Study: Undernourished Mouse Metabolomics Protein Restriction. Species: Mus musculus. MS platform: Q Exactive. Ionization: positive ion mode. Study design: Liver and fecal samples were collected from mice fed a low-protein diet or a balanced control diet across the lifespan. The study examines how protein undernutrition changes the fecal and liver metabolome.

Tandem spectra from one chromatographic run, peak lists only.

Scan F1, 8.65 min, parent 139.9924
123.095 : 54; 116.976 : 233; 97.079 : 68; 83.063 : 401; 79.046 : 45; 72.083 : 72; 70.067 : 227; 69.072 : 97; 58.067 : 1000; 55.031 : 96

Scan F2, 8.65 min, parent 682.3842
682.380 : 132; 637.325 : 1000; 581.261 : 398; 525.197 : 166; 469.130 : 82; 413.066 : 33; 393.097 : 172; 337.034 : 409; 239.054 : 105; 227.054 : 55; 189.170 : 21; 181.031 : 28; 175.021 : 66; 169.081 : 43; 163.021 : 32; 159.085 : 40; 151.020 : 69; 147.122 : 349; 141.074 : 49; 129.074 : 32; 119.089 : 52; 105.073 : 46; 98.987 : 29; 91.057 : 64; 83.052 : 457; 65.041 : 36; 57.072 : 442; 55.056 : 44

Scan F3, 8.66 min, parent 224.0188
200.979 : 128; 177.962 : 102; 165.060 : 201; 159.974 : 471; 156.987 : 44; 155.979 : 131; 141.963 : 492; 137.968 : 31; 131.979 : 158; 121.069 : 122; 118.946 : 27; 114.951 : 26; 113.967 : 1000; 105.048 : 40; 97.972 : 291; 96.941 : 41; 95.052 : 42; 93.073 : 415; 91.057 : 116; 90.951 : 48; 79.057 : 126; 77.041 : 31; 74.955 : 26; 73.067 : 47; 72.939 : 182; 60.083 : 52; 58.067 : 48; 56.944 : 224

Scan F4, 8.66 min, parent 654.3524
637.325 : 1000; 581.260 : 458; 525.197 : 146; 469.132 : 72; 413.067 : 19; 393.098 : 148; 337.034 : 327; 239.054 : 63; 227.054 : 28; 175.021 : 44; 169.081 : 34; 163.021 : 28; 161.137 : 17; 159.085 : 27; 151.020 : 34; 147.121 : 260; 141.074 : 53; 133.105 : 19; 132.097 : 17; 129.074 : 17; 119.089 : 30; 105.073 : 33; 98.987 : 15; 91.057 : 57; 83.052 : 292; 65.041 : 26; 57.072 : 337; 55.056 : 28

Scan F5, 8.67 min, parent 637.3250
637.323 : 486; 581.260 : 1000; 525.196 : 200; 469.134 : 75; 462.855 : 31; 393.096 : 159; 337.990 : 33; 337.033 : 512; 260.999 : 29; 239.054 : 114; 227.053 : 70; 187.021 : 30; 175.021 : 84; 169.081 : 51; 163.021 : 66; 151.020 : 48; 147.122 : 444; 141.074 : 86; 133.106 : 25; 125.115 : 27; 119.089 : 64; 105.074 : 42; 98.988 : 37; 91.057 : 107; 83.052 : 576; 65.041 : 38; 57.072 : 602; 55.056 : 43

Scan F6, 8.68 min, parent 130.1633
130.163 : 1000; 113.967 : 41; 96.012 : 22; 88.115 : 403; 87.007 : 185; 86.099 : 7; 86.009 : 7; 84.083 : 16; 80.995 : 8; 78.001 : 51; 74.099 : 109; 74.026 : 18; 57.072 : 105

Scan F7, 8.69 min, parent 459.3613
459.359 : 86; 441.349 : 194; 413.354 : 91; 358.088 : 40; 205.128 : 111; 203.149 : 47; 203.112 : 42; 191.113 : 113; 177.097 : 129; 175.117 : 59; 165.096 : 1000; 149.101 : 112; 137.101 : 70; 135.122 : 48; 119.089 : 118; 109.105 : 115; 107.089 : 85; 100.044 : 35; 97.104 : 63; 95.088 : 92; 93.073 : 56; 83.088 : 76; 81.072 : 183; 79.057 : 40; 69.072 : 146; 57.072 : 36; 55.056 : 96

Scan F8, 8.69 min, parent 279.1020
279.102 : 1000; 219.064 : 446; 201.053 : 308; 177.146 : 19; 173.056 : 50; 149.028 : 186; 81.072 : 28; 67.056 : 35

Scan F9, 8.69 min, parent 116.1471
116.147 : 1000; 100.115 : 24; 98.099 : 305; 81.072 : 48; 79.057 : 11; 78.924 : 7; 74.099 : 502; 72.083 : 35; 71.088 : 20; 70.067 : 57; 68.938 : 6; 62.946 : 6; 60.064 : 6; 60.046 : 13; 59.062 : 6; 58.921 : 6; 58.067 : 11; 57.072 : 16; 56.051 : 8; 55.056 : 12; 50.919 : 6

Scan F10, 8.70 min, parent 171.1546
171.154 : 1000; 100.115 : 100; 89.074 : 871; 83.088 : 210; 72.047 : 936; 55.056 : 202

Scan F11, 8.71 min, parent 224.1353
224.135 : 607; 200.979 : 184; 177.962 : 84; 165.060 : 249; 159.974 : 433; 159.951 : 29; 156.988 : 46; 155.979 : 204; 148.981 : 33; 141.963 : 404; 137.968 : 52; 131.979 : 228; 121.069 : 134; 119.053 : 60; 118.946 : 41; 114.952 : 43; 113.967 : 1000; 97.972 : 263; 96.941 : 46; 93.073 : 393; 91.057 : 152; 90.950 : 34; 79.057 : 170; 74.955 : 34; 72.939 : 193; 60.083 : 37; 58.067 : 96; 56.944 : 181

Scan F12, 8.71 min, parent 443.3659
443.364 : 1000; 425.353 : 94; 330.951 : 75; 301.261 : 73; 205.128 : 110; 175.118 : 103; 165.096 : 912; 163.118 : 105; 149.100 : 116; 137.100 : 78; 131.090 : 79; 123.121 : 70; 119.090 : 91; 109.104 : 220; 107.089 : 96; 105.073 : 100; 95.875 : 60; 95.089 : 234; 93.073 : 96; 83.088 : 95; 81.072 : 332; 79.057 : 76; 74.007 : 62; 69.072 : 182; 67.057 : 125; 57.072 : 108; 55.056 : 62

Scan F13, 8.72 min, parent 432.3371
432.337 : 1000; 425.915 : 52; 414.325 : 518; 386.329 : 120; 190.137 : 70; 189.134 : 169; 177.097 : 501; 175.117 : 64; 175.081 : 55; 163.080 : 54; 159.085 : 78; 151.080 : 61; 150.104 : 112; 150.072 : 117; 149.101 : 386; 138.072 : 225; 137.064 : 665; 136.056 : 243; 121.069 : 190; 109.068 : 67; 108.061 : 58; 105.073 : 257; 97.104 : 60; 95.088 : 109; 83.088 : 67; 81.072 : 123; 69.072 : 70; 55.056 : 66

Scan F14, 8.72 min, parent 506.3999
466.483 : 67; 465.349 : 98; 461.339 : 210; 443.328 : 1000; 425.314 : 106; 415.333 : 253; 207.108 : 92; 203.112 : 76; 194.847 : 64; 189.097 : 117; 167.076 : 567; 165.096 : 347; 151.080 : 248; 137.064 : 86; 123.121 : 78; 109.105 : 92; 97.104 : 96; 95.089 : 136; 93.073 : 72; 83.088 : 81; 81.072 : 254; 69.072 : 136; 67.056 : 69; 57.072 : 73; 55.056 : 76; 53.064 : 49

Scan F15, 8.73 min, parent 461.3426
443.368 : 171; 425.356 : 50; 415.325 : 35; 205.129 : 90; 203.113 : 24; 191.113 : 52; 177.096 : 89; 167.075 : 35; 165.096 : 1000; 163.117 : 99; 151.080 : 30; 149.101 : 115; 137.100 : 81; 135.084 : 23; 123.121 : 65; 121.105 : 31; 119.089 : 48; 109.105 : 111; 107.089 : 31; 97.104 : 40; 95.089 : 146; 93.073 : 31; 83.088 : 49; 81.072 : 235; 69.072 : 90; 67.056 : 74; 57.072 : 40; 55.056 : 59

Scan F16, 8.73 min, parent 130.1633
130.163 : 1000; 113.967 : 32; 88.115 : 415; 87.007 : 177; 86.099 : 10; 84.083 : 12; 78.001 : 36; 74.099 : 119; 74.026 : 17; 70.067 : 8; 65.021 : 6; 57.072 : 112; 53.004 : 8

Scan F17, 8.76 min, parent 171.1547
171.154 : 975; 139.155 : 31; 110.952 : 34; 100.115 : 115; 89.074 : 868; 83.088 : 306; 72.047 : 1000; 58.965 : 29; 55.056 : 190

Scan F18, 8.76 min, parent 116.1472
116.147 : 1000; 100.115 : 28; 98.100 : 312; 98.074 : 12; 81.072 : 32; 79.056 : 8; 74.099 : 465; 72.083 : 37; 71.088 : 22; 71.051 : 7; 70.067 : 62; 60.046 : 15; 58.067 : 11; 57.072 : 19; 56.052 : 14; 55.056 : 17; 53.004 : 6

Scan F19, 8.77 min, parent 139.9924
123.096 : 56; 116.976 : 159; 98.866 : 36; 83.063 : 277; 74.099 : 84; 72.083 : 102; 70.067 : 179; 69.072 : 110; 58.067 : 1000; 57.937 : 41; 55.031 : 149

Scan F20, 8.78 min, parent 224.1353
224.135 : 477; 200.979 : 197; 182.990 : 39; 177.962 : 99; 165.059 : 165; 159.974 : 476; 159.952 : 49; 156.988 : 56; 155.980 : 229; 141.963 : 469; 137.969 : 52; 132.963 : 85; 131.978 : 150; 121.069 : 104; 118.946 : 37; 114.952 : 50; 113.967 : 1000; 102.952 : 41; 97.972 : 232; 96.941 : 62; 93.073 : 273; 91.057 : 78; 79.056 : 127; 73.067 : 48; 72.939 : 211; 60.083 : 39; 58.067 : 52; 56.944 : 252

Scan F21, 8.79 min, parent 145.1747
131.966 : 10; 128.074 : 17; 122.973 : 22; 121.970 : 1000; 103.959 : 46; 100.115 : 489; 100.079 : 25; 72.083 : 41; 62.931 : 406; 55.056 : 22

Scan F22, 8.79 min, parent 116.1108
116.111 : 301; 98.099 : 601; 81.073 : 88; 79.057 : 31; 74.099 : 1000; 72.083 : 57; 71.088 : 44; 70.067 : 112; 60.046 : 22; 58.067 : 19; 57.072 : 43; 56.051 : 24; 55.056 : 31

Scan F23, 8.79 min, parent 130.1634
130.163 : 1000; 113.967 : 26; 88.115 : 412; 87.007 : 118; 86.099 : 15; 84.083 : 15; 78.001 : 35; 74.099 : 127; 74.026 : 18; 70.067 : 10; 57.072 : 83

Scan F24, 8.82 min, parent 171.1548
171.155 : 981; 139.992 : 30; 100.115 : 158; 100.109 : 32; 92.081 : 29; 89.074 : 839; 83.088 : 216; 73.947 : 30; 72.083 : 29; 72.047 : 1000; 55.056 : 160

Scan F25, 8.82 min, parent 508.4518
427.370 : 619; 389.317 : 139; 379.336 : 38; 205.129 : 56; 203.113 : 42; 191.113 : 78; 177.098 : 48; 165.096 : 1000; 163.117 : 44; 149.101 : 151; 109.105 : 44; 87.025 : 38; 83.088 : 56; 81.072 : 74; 76.076 : 43; 71.088 : 40; 69.072 : 223; 57.072 : 36; 55.056 : 42

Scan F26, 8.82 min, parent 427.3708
427.370 : 141; 345.289 : 30; 205.128 : 79; 203.112 : 41; 191.113 : 62; 179.112 : 24; 177.096 : 52; 175.117 : 26; 165.096 : 1000; 163.117 : 65; 149.101 : 89; 137.100 : 101; 135.085 : 44; 121.105 : 23; 119.089 : 34; 111.120 : 32; 109.105 : 64; 107.089 : 28; 97.104 : 57; 95.089 : 62; 93.073 : 42; 83.088 : 104; 81.072 : 75; 71.088 : 30; 69.072 : 325; 67.056 : 41; 57.072 : 74; 55.056 : 97

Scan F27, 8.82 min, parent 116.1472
116.147 : 1000; 100.115 : 24; 98.099 : 341; 81.072 : 38; 81.068 : 6; 79.057 : 14; 74.099 : 466; 72.083 : 40; 71.088 : 25; 70.067 : 51; 60.046 : 9; 58.067 : 8; 57.072 : 15; 56.051 : 16; 55.056 : 17

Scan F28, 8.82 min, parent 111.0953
111.095 : 1000; 97.013 : 14; 93.047 : 28; 88.006 : 22; 83.063 : 25; 70.067 : 174; 69.047 : 14; 56.937 : 7; 52.926 : 7

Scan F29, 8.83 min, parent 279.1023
279.102 : 1000; 241.134 : 22; 235.299 : 22; 219.064 : 398; 201.053 : 289; 173.057 : 53; 149.028 : 232; 144.812 : 21; 95.088 : 29; 67.056 : 34; 57.072 : 42

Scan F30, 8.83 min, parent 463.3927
427.370 : 366; 345.291 : 35; 219.145 : 30; 205.129 : 144; 203.113 : 78; 191.112 : 50; 189.097 : 26; 179.112 : 24; 177.096 : 77; 175.118 : 40; 166.100 : 24; 165.096 : 1000; 163.117 : 69; 149.101 : 106; 137.101 : 60; 119.089 : 24; 111.121 : 33; 109.105 : 60; 107.089 : 28; 97.104 : 65; 95.088 : 71; 93.073 : 33; 83.088 : 111; 81.073 : 81; 69.072 : 325; 67.056 : 29; 57.072 : 86; 55.056 : 105

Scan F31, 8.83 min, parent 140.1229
140.122 : 86; 123.095 : 85; 116.975 : 170; 98.087 : 47; 83.063 : 448; 72.083 : 137; 70.067 : 252; 69.072 : 164; 58.067 : 1000; 55.031 : 116

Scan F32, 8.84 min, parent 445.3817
427.370 : 253; 345.289 : 38; 219.144 : 32; 205.129 : 145; 203.113 : 78; 191.113 : 79; 189.097 : 29; 177.097 : 79; 175.118 : 34; 165.096 : 1000; 163.117 : 71; 149.101 : 130; 137.100 : 71; 135.085 : 29; 121.105 : 27; 111.121 : 44; 109.105 : 56; 107.089 : 37; 97.104 : 78; 95.088 : 68; 93.073 : 31; 83.088 : 123; 81.072 : 98; 71.088 : 39; 69.072 : 317; 67.056 : 38; 57.072 : 85; 55.056 : 132

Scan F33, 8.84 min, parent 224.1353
224.135 : 368; 200.979 : 190; 177.962 : 81; 165.059 : 150; 159.974 : 531; 159.952 : 46; 156.987 : 47; 155.979 : 144; 141.963 : 481; 137.969 : 46; 131.979 : 185; 121.068 : 92; 119.052 : 38; 118.947 : 49; 114.952 : 47; 113.967 : 1000; 102.951 : 36; 97.972 : 258; 96.940 : 39; 93.073 : 285; 91.057 : 79; 90.951 : 52; 79.057 : 84; 73.067 : 43; 72.939 : 185; 60.083 : 38; 58.067 : 81; 56.944 : 239

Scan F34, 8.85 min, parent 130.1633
130.163 : 1000; 113.967 : 28; 96.012 : 9; 88.115 : 360; 87.007 : 125; 86.099 : 12; 84.083 : 8; 82.900 : 5; 78.001 : 23; 74.099 : 112; 70.067 : 9; 59.062 : 9; 57.072 : 101

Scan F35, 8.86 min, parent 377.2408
332.763 : 24; 156.143 : 984; 125.162 : 23; 100.079 : 106; 77.006 : 23; 57.072 : 1000

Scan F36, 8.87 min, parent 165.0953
165.096 : 1000; 137.101 : 375; 129.053 : 47; 122.076 : 92; 109.104 : 158; 68.977 : 36; 67.056 : 80; 61.008 : 41; 55.056 : 42; 51.030 : 35

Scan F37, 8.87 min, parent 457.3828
457.381 : 1000; 349.135 : 38; 317.257 : 449; 289.188 : 98; 285.253 : 47; 243.962 : 34; 165.096 : 45; 145.105 : 53; 135.120 : 36; 123.084 : 46; 121.105 : 58; 121.068 : 95; 107.089 : 192; 97.104 : 65; 95.088 : 84; 93.073 : 51; 89.861 : 29; 85.104 : 44; 83.088 : 59; 81.072 : 71; 71.088 : 51; 69.072 : 82; 57.072 : 91; 55.056 : 67

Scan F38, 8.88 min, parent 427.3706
427.371 : 132; 345.288 : 23; 219.144 : 38; 205.129 : 88; 203.113 : 52; 201.133 : 20; 191.113 : 65; 177.096 : 53; 175.117 : 24; 165.096 : 1000; 163.116 : 54; 149.100 : 62; 137.100 : 75; 135.084 : 25; 121.105 : 20; 119.089 : 24; 111.120 : 28; 109.104 : 70; 107.089 : 26; 97.104 : 56; 95.089 : 58; 83.088 : 110; 81.072 : 56; 71.088 : 22; 69.072 : 324; 67.056 : 30; 57.072 : 47; 55.056 : 81

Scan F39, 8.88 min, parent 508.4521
445.378 : 29; 427.370 : 1000; 371.304 : 29; 345.289 : 27; 219.145 : 20; 205.129 : 105; 203.150 : 21; 203.112 : 34; 191.112 : 45; 189.098 : 23; 179.113 : 19; 177.097 : 49; 165.096 : 809; 163.117 : 61; 149.101 : 51; 137.100 : 35; 111.120 : 21; 109.105 : 33; 97.104 : 49; 95.089 : 39; 93.072 : 21; 83.088 : 77; 81.072 : 63; 71.088 : 21; 69.072 : 195; 67.056 : 20; 57.072 : 40; 55.056 : 34

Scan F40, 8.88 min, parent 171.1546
171.155 : 884; 106.913 : 42; 100.115 : 177; 89.074 : 868; 83.088 : 354; 72.047 : 1000; 55.056 : 179

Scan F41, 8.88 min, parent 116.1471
116.147 : 1000; 100.115 : 15; 98.100 : 412; 81.072 : 46; 79.057 : 12; 74.099 : 468; 73.086 : 7; 72.083 : 33; 72.047 : 6; 71.088 : 27; 71.051 : 8; 70.067 : 59; 60.046 : 12; 58.067 : 10; 57.072 : 19; 56.051 : 17; 55.056 : 16

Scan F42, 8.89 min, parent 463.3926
427.370 : 474; 345.290 : 47; 231.145 : 20; 205.129 : 134; 203.148 : 21; 203.113 : 38; 191.112 : 43; 189.097 : 22; 177.097 : 55; 175.117 : 33; 165.096 : 1000; 163.116 : 51; 149.101 : 77; 137.100 : 49; 135.085 : 23; 123.121 : 22; 119.090 : 20; 111.120 : 32; 109.105 : 37; 97.104 : 72; 95.089 : 46; 83.088 : 105; 81.072 : 60; 71.088 : 24; 69.072 : 280; 67.056 : 33; 57.072 : 63; 55.056 : 68

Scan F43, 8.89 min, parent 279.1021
279.102 : 1000; 219.064 : 397; 201.053 : 276; 173.057 : 39; 149.028 : 208; 95.088 : 22; 95.052 : 23; 61.091 : 19; 50.038 : 16

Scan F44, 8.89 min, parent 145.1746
131.966 : 20; 128.074 : 14; 122.973 : 17; 121.970 : 1000; 103.959 : 57; 100.115 : 470; 100.079 : 24; 80.942 : 12; 72.083 : 34; 62.931 : 421; 55.056 : 30

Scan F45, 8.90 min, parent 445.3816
445.383 : 79; 427.370 : 174; 219.145 : 25; 205.128 : 102; 203.150 : 24; 203.113 : 36; 191.113 : 74; 177.096 : 78; 175.117 : 37; 173.102 : 24; 165.096 : 1000; 163.117 : 67; 151.080 : 39; 149.101 : 93; 137.101 : 61; 119.089 : 29; 111.120 : 27; 109.104 : 52; 107.089 : 26; 97.104 : 58; 95.088 : 62; 83.088 : 100; 81.072 : 67; 71.088 : 33; 69.072 : 236; 67.056 : 51; 57.072 : 75; 55.056 : 86

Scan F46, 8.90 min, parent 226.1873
226.187 : 212; 209.160 : 84; 191.149 : 103; 173.138 : 310; 163.154 : 86; 161.975 : 625; 143.964 : 161; 141.000 : 102; 132.971 : 147; 131.089 : 190; 121.105 : 121; 117.983 : 1000; 116.975 : 742; 115.967 : 168; 114.960 : 316; 109.105 : 109; 107.089 : 224; 97.068 : 104; 95.088 : 444; 93.073 : 187; 91.057 : 142; 83.088 : 82; 81.072 : 593; 79.057 : 190; 74.940 : 99; 69.072 : 89; 67.056 : 295; 55.056 : 180

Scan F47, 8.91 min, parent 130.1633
130.163 : 1000; 113.967 : 20; 88.115 : 368; 87.007 : 85; 86.099 : 14; 84.083 : 9; 78.001 : 24; 74.099 : 104; 74.026 : 9; 57.072 : 101

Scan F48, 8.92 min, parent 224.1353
224.135 : 308; 200.979 : 178; 182.992 : 31; 177.962 : 78; 165.060 : 81; 159.974 : 634; 156.988 : 27; 155.979 : 128; 141.963 : 537; 137.968 : 29; 131.978 : 212; 121.068 : 63; 118.947 : 34; 114.952 : 26; 113.967 : 1000; 102.951 : 30; 97.972 : 240; 96.941 : 29; 93.078 : 27; 93.073 : 211; 91.057 : 38; 90.951 : 51; 79.057 : 68; 73.067 : 52; 72.939 : 174; 60.083 : 50; 58.067 : 53; 56.944 : 199

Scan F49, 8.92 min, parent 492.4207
429.349 : 1000; 405.864 : 59; 347.271 : 77; 294.358 : 75; 233.124 : 94; 230.977 : 61; 207.108 : 101; 205.090 : 64; 181.092 : 66; 167.076 : 615; 151.080 : 174; 141.059 : 79; 137.064 : 85; 122.159 : 62; 111.120 : 63; 97.104 : 155; 95.089 : 85; 94.895 : 61; 83.088 : 229; 81.072 : 69; 75.922 : 57; 69.072 : 441; 67.056 : 86; 57.072 : 144; 55.056 : 144; 51.022 : 43

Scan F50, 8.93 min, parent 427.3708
427.371 : 93; 231.146 : 24; 205.129 : 112; 203.113 : 39; 191.112 : 38; 189.097 : 23; 179.113 : 21; 177.097 : 41; 165.096 : 1000; 163.118 : 28; 163.080 : 35; 151.081 : 29; 149.101 : 56; 137.101 : 98; 135.085 : 25; 119.089 : 22; 111.120 : 18; 109.104 : 57; 107.089 : 30; 97.104 : 59; 95.088 : 52; 83.088 : 145; 81.072 : 62; 71.088 : 33; 69.072 : 160; 67.056 : 34; 57.072 : 73; 55.056 : 98

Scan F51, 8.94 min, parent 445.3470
427.374 : 75; 219.144 : 26; 205.129 : 116; 203.113 : 49; 191.113 : 111; 189.097 : 31; 177.096 : 103; 175.117 : 40; 165.096 : 1000; 163.117 : 90; 151.080 : 143; 149.101 : 93; 137.100 : 73; 135.085 : 38; 121.105 : 24; 119.089 : 28; 111.120 : 26; 109.105 : 58; 107.089 : 37; 97.104 : 65; 95.088 : 78; 93.073 : 30; 83.088 : 114; 81.072 : 88; 69.072 : 212; 67.056 : 36; 57.072 : 57; 55.056 : 123
